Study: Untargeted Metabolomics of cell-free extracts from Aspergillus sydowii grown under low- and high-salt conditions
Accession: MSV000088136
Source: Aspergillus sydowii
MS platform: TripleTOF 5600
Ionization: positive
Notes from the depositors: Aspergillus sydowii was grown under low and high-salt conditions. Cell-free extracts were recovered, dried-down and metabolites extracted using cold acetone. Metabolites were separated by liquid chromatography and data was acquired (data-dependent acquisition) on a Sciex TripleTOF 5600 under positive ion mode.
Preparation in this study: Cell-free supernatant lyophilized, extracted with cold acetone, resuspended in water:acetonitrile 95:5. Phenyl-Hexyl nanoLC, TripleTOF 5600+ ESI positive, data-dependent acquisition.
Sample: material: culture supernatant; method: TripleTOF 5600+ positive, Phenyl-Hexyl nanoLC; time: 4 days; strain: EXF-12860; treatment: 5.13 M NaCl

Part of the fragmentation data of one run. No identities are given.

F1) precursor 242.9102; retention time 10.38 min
strong (>30%): 193.1391
medium (5-30%): 102.0919 123.1166 173.1232 202.1079 215.1520

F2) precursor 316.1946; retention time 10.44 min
strong (>30%): 175.0956 263.1496
medium (5-30%): 87.0444 116.0724 131.0670 171.1461 173.1272 199.1434 201.1245 219.1207 227.1393 228.1356 256.0495 270.0297 298.1771
weak (<5%): 157.0897 199.1742 282.0452

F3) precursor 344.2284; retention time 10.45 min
strong (>30%): 87.0456 175.0928 255.9524 263.1532 298.0608 326.2183 327.0835
medium (5-30%): 86.0561 165.0708 174.9909 179.9323 209.9658 212.1322 212.9241 237.9474 241.0604 245.1321 245.1852 246.1360 251.9464 251.9784 256.2832 256.9459 259.0427 268.0332 280.0207 282.0429 282.0677 285.0505 285.9922 326.0601 326.1034 326.1467 334.1357
weak (<5%): 194.9415 209.9525

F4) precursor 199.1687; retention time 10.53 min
strong (>30%): 69.0713 111.1193 199.1715
medium (5-30%): 71.0569 111.0462 125.0950 153.0705 157.0674 157.9753 157.9868 181.0157 181.0527
weak (<5%): 71.0471

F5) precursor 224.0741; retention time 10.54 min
strong (>30%): 182.9618 183.0489 208.0313 224.0724
medium (5-30%): 136.9310 137.9640 138.9731 139.0340 141.9558 150.0279 153.0030 158.9734 178.0563 181.0317 183.0028 201.0567 206.0210 206.1579 211.0557
weak (<5%): 121.0241 141.9324 159.9435 160.9487 165.9050 177.0526 178.0898 188.0136 206.0572 207.0363

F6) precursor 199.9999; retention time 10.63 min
strong (>30%): 158.9724
medium (5-30%): 70.0751 111.1173 112.1206 114.9816 128.9496 131.0062 140.9596 140.9828 141.9583 154.0675 159.0286 159.0376 172.0806
weak (<5%): 97.9671 140.9928 159.0021

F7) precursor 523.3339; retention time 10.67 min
strong (>30%): 485.3527
medium (5-30%): 245.1812 279.0937 318.1364 319.1292 487.3695

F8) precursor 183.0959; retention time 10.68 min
strong (>30%): 141.9578
medium (5-30%): 97.9680 98.9837 105.0334 127.0149 137.0581 137.9635 138.9713 155.0473

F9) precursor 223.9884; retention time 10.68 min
strong (>30%): 182.9611 183.0504 208.0285
medium (5-30%): 137.9566 137.9691 138.9667 138.9888 141.9350 141.9595 150.0289 152.9985 153.0090 158.9695 158.9823 159.9417 165.8977 165.9040 166.9816 178.0553 181.0292 181.0423 181.9861 188.0132 201.0611 206.0764 206.0896 223.9859
weak (<5%): 139.0413

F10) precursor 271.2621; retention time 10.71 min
strong (>30%): 271.2634
medium (5-30%): 181.0329 183.0481 188.9846 201.0548 206.9848 229.0938 229.2174 230.0395 235.1016
weak (<5%): 89.0599 103.0731 112.9838 117.0890 135.1228 138.9868 141.0005 152.9994 155.0384 163.0363 179.0320 183.0053 183.0258 183.0793 197.0248 197.0355 207.0346 207.1006 211.0647 211.1084 226.9827 229.1074 229.9844 253.0950 253.1122 253.1506

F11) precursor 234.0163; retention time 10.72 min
strong (>30%): 158.9715 188.9830
medium (5-30%): 146.9726 159.9498 160.9535 160.9873 188.0172 189.9894 217.1037 234.0160
weak (<5%): 111.1180 218.9916

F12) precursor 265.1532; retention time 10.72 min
strong (>30%): 72.0816 166.0841 265.1531
weak (<5%): 55.0570 120.0795 165.2052 173.0072 177.0928 202.1029 207.0285 215.1475 219.1425 247.0947 247.2422

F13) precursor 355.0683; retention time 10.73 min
strong (>30%): 266.9997 355.0699
medium (5-30%): 337.1151 337.1697
weak (<5%): 73.0481 281.0373 281.0468 285.0098 290.9747 295.1022 309.0117 309.1005 337.1028

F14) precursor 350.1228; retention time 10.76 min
strong (>30%): 206.0811 224.0934 304.0499 332.1152
medium (5-30%): 95.0512 238.0731 243.0623 244.1204 245.8771 245.8904 260.0231 262.1214 292.0039 304.1004 332.0347 332.0681 332.1444 332.1587
weak (<5%): 212.9602 227.8824 231.0304

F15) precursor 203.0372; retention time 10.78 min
strong (>30%): 127.0390 157.0358 203.0367
medium (5-30%): 129.0037 129.0703 157.0874 157.1259 158.1172 161.0964 167.0757 184.9875 185.1100
weak (<5%): 139.1029 143.0856 147.0180 157.0722

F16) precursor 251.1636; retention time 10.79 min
strong (>30%): 139.0381 205.0411 205.0956
medium (5-30%): 121.0275 147.0536 149.0254 177.0511 177.0889 233.1386 233.1926
weak (<5%): 120.0832 162.9676 195.1069 233.0827

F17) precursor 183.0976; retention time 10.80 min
strong (>30%): 141.9577
medium (5-30%): 97.9693 98.9848 105.0328 127.0140 137.0563 137.9625 141.9353 155.0454 155.0640
weak (<5%): 165.0899

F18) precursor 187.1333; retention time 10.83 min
strong (>30%): 128.9503 141.9583 145.9534 187.1350
medium (5-30%): 97.9688 98.9787 113.9629 116.9517 130.9432 140.9579 140.9863 142.9629 142.9957 155.1037 159.1356 171.9694
weak (<5%): 96.9633 101.9662 169.0855

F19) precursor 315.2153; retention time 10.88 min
strong (>30%): 269.0777 297.0794 315.2165
medium (5-30%): 162.0735 185.1143 185.1319 185.1694 199.9921 202.1115 207.0294 221.9885 223.0714 227.1438 234.1802 238.0501 241.0101 241.0802 245.1538 246.1569 256.0482 265.1716 270.0406 274.0782 287.0882 297.1301 297.1762 303.2004
weak (<5%): 123.1168 145.0539 184.1306 227.2274 241.0958 255.8667 257.1173 298.1581 302.1896

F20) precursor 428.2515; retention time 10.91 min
strong (>30%): 173.0918 256.1648 272.1611 285.1891 313.1894 428.2565
medium (5-30%): 72.0821 116.0691 129.0974 129.1068 157.1001 185.1289 197.1275 211.1489 251.0396 253.0140 279.9666 284.1487 293.9880 295.0522 299.0546 313.2047 314.0815 336.0257 338.1252 340.0771 364.0974 365.2081 382.0105 387.1005 410.0714 410.1485 410.1742 410.2299 410.2628 411.1778

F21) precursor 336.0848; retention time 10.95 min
strong (>30%): 185.9612 215.9742 230.0269 243.9655 261.9755 290.0589
medium (5-30%): 142.9429 156.9569 157.9685 173.9569 173.9682 176.9388 186.9711 188.9809 201.0193 203.9700 204.0103 204.1135 207.0703 208.0713 213.9513 214.0361 214.9839 232.0373 248.0276 248.0486 249.0467 251.0575 263.0606 270.0607 272.0366 293.0659 295.0677 295.1082 318.1582 320.2159

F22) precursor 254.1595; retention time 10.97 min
strong (>30%): 145.0491 163.0602
medium (5-30%): 127.0388 254.1586
weak (<5%): 85.0294

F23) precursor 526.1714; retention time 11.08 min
strong (>30%): 350.0641 351.0746
medium (5-30%): 185.9612 216.9864 230.0222 269.9760 275.9970 290.0429 291.0484 363.0743 376.1041
weak (<5%): 173.9603 186.9632 227.1351 276.9941 283.9968 434.0789

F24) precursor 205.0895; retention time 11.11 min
strong (>30%): 149.0229 205.0930
medium (5-30%): 128.9508 135.1182 140.9905 141.9598 143.0016 149.1319 151.0748 158.9731 159.0010 159.0823 159.1380 159.9752 163.0160 169.0887 171.9742 177.1031 186.9907 187.0272 187.0772 187.1050 187.1647
weak (<5%): 120.0800 145.0993 145.9607 159.0284 161.0588 187.0558

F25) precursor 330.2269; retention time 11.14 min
strong (>30%): 330.2307
medium (5-30%): 86.0968 185.1709 284.0492 284.0835 285.0522 289.0485 289.1184 312.1222
weak (<5%): 116.0686 123.1204 135.0824 168.1401 207.1241 213.1599 227.9766 227.9894 243.0618 254.0335 257.0613 268.0407 284.0100 284.0718 285.0402 312.0823 312.0973 312.2331

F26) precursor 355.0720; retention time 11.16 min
strong (>30%): 266.9983 355.0722
medium (5-30%): 337.1104
weak (<5%): 73.0480 227.1360 240.1371 263.0926 281.0511 295.1205 296.1140 297.1107 307.0378 311.0963 313.9864 315.1283 319.0930 337.0966 337.2003

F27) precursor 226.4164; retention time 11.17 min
strong (>30%): 185.1302 208.1117
medium (5-30%): 183.1069 198.1360

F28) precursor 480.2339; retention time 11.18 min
strong (>30%): 227.1381 367.1639
medium (5-30%): 228.1432 254.1005 263.0591 281.0513 299.0727 367.6719 406.1107
weak (<5%): 296.1277 366.1115

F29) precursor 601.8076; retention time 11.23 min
strong (>30%): 227.1379 450.1171 506.1840 507.1853
medium (5-30%): 170.0668 263.1026 319.9792 330.0287 330.0590 332.9890 366.6517 376.0387 376.0533 376.1764 406.0796 424.1583 462.1152 463.1199 463.1547 465.6770 468.1520 471.2211 478.1912 479.6791 495.2186 508.1794 509.1859 510.1913 515.1686 517.1888 522.6981 524.1696 525.1686 550.7243 564.6920 584.1470

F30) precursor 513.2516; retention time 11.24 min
strong (>30%): 477.2301 495.2352
medium (5-30%): 513.2469

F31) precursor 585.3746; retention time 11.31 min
strong (>30%): 585.3762
medium (5-30%): 227.1390 359.1802 491.2198
weak (<5%): 102.0918 202.1069 228.1413 246.1131 265.0873 284.1866 302.1963 359.6822 385.2691 402.2151 467.3485 473.2093 485.3556 492.2216 509.2305

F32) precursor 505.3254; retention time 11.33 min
strong (>30%): 467.3488 505.3192
medium (5-30%): 469.3545

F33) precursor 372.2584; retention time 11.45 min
strong (>30%): 267.9983 356.0724
medium (5-30%): 73.0480 266.9994 326.0557 327.2030 372.2536
weak (<5%): 331.0616 355.0663

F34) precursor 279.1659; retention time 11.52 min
strong (>30%): 120.0807 149.0232
medium (5-30%): 205.0857 233.1640
weak (<5%): 132.1017

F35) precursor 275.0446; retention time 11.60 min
strong (>30%): 123.1176 188.0132 188.9859 190.0312 202.1065 229.0105 234.0171
medium (5-30%): 131.9467 143.0953 158.9666 158.9775 160.9541 160.9879 165.1111 173.1161 175.9782 182.9697 186.9948 187.0362 187.0724 192.0065 192.9797 203.1212 215.1514 218.9910 219.0046 234.0506 245.1505 247.1040 249.9187 256.8618 257.0390 257.0527 257.0835 257.1333 258.1688

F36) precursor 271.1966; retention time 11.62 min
strong (>30%): 271.1935
medium (5-30%): 123.1179 143.0944 183.0540 183.1126 188.9885 197.0244 201.0590 202.1076 203.1087 221.1526 229.0881 229.2156 229.2390 243.1612
weak (<5%): 57.0734 85.0684 130.0863 152.9998 155.1138 156.1011 158.1146 162.0783 181.0336 183.0330 183.1737 184.1286 193.1306 201.1350 213.2166 225.0437 233.1579 241.8256 245.1499

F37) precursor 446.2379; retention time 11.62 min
strong (>30%): 342.0199 446.2390
medium (5-30%): 147.0617 202.1038 246.1346 325.0049 334.7249 341.0206 430.0894
weak (<5%): 412.9395

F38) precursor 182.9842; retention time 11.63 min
strong (>30%): 141.9586
medium (5-30%): 97.9704 98.9845 105.0350 127.0145 127.0375 137.0208 137.0541 137.9637 138.9738 155.0470 155.0649 155.1185

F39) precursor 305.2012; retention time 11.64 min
strong (>30%): 189.1314 202.1131 246.1339 287.0757 302.1931 305.1987
medium (5-30%): 123.1133 129.0754 143.0955 162.0786 184.1302 189.1149 190.1301 193.1418 204.9742 205.0924 215.0410 217.0847 217.1627 227.1454 243.1683 245.1358 245.1609 247.1414 259.0340 264.0078 264.0421 265.1631 271.8311 271.8445 284.1845 287.1028 287.1409

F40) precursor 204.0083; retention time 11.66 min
strong (>30%): 158.1179 158.9722
medium (5-30%): 86.0975 102.9488 145.9644 151.0708 157.9692 158.0009 158.0439 169.0824 176.9843 186.1106 187.0977 188.9819
weak (<5%): 72.9376 129.9707 130.9761 160.1263
